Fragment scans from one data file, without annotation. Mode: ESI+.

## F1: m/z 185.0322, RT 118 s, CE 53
167.0218 [36]; 185.0324 [100]

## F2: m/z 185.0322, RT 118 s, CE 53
167.0221 [44]; 185.0324 [100]

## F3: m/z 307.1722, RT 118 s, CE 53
174.8963 [100]; 208.9724 [46]

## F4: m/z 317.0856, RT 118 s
303.0700 [100]; 304.0734 [11];
305.0680 [8]; 317.0857 [52]

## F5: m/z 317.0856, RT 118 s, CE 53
185.0333 [100]

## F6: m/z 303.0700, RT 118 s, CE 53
171.0166 [100]

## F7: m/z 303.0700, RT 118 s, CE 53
171.0165 [100]

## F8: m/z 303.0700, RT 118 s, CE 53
171.0167 [100]; 185.0916 [39];
189.0187 [24]; 286.1402 [27]

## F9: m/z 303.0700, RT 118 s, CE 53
171.0169 [100]; 185.0920 [25];
189.0180 [31]; 286.1400 [31]

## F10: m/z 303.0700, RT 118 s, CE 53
171.0167 [100]

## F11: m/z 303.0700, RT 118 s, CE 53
171.0172 [100]; 189.0192 [28];
286.1396 [31]

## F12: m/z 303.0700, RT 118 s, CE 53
56.9649 [35]; 145.0285 [29];
171.0170 [100]; 189.0184 [45];
286.1405 [43]

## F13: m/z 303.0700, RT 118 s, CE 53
171.0173 [100]

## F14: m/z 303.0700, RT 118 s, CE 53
171.0167 [100]

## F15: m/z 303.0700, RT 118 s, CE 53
171.0172 [100]

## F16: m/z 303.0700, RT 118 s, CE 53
171.0168 [100]

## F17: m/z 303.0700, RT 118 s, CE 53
171.0169 [100]; 286.1410 [33]

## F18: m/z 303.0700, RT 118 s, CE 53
171.0166 [100]

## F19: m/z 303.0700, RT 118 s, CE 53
171.0164 [100]

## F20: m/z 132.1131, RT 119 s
131.1179 [11]; 132.1131 [100]

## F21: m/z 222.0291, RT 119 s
222.0291 [100]

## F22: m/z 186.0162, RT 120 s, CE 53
185.6305 [22]; 186.0164 [100];
186.0359 [29]; 186.0771 [65]

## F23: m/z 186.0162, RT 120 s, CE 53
86.0966 [32]; 186.0170 [100]

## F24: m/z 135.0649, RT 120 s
130.0499 [7]; 133.0607 [100]

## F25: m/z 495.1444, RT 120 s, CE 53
133.0613 [100]

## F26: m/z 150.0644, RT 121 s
148.0603 [100]

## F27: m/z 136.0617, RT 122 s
127.0389 [2]; 130.0499 [16];
133.0607 [100]; 134.0448 [17];
134.0641 [4]; 136.0618 [16]

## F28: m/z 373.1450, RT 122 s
187.1076 [87]; 191.1026 [47];
218.1134 [100]; 373.1451 [38]

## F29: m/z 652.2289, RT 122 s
652.2286 [100]

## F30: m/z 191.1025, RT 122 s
187.1075 [82]; 191.1025 [100]

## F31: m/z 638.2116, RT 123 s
543.1317 [85]; 638.2096 [100]

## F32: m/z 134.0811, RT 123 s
118.0862 [11]; 134.0811 [100]

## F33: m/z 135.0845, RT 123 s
118.0862 [100]; 135.0845 [48]

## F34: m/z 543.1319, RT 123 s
543.1320 [100]

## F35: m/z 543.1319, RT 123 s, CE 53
60.3489 [5]; 273.0817 [1];
381.0802 [4]; 543.1324 [100]

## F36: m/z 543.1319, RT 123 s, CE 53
60.3489 [5]; 381.0783 [4];
543.1322 [100]

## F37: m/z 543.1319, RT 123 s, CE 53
60.3489 [5]; 381.0791 [4];
543.1322 [100]

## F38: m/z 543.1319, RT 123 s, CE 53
60.3489 [5]; 381.0794 [3];
543.1323 [100]

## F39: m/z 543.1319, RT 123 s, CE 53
60.3488 [5]; 381.0779 [4];
543.1318 [100]

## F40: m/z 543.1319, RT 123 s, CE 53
60.3489 [5]; 381.0800 [4];
543.1322 [100]

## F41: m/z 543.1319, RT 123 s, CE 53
60.3488 [5]; 381.0802 [4];
543.1320 [100]

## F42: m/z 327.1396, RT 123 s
162.0760 [81]; 237.0902 [100];
275.1025 [32]; 327.1396 [36]
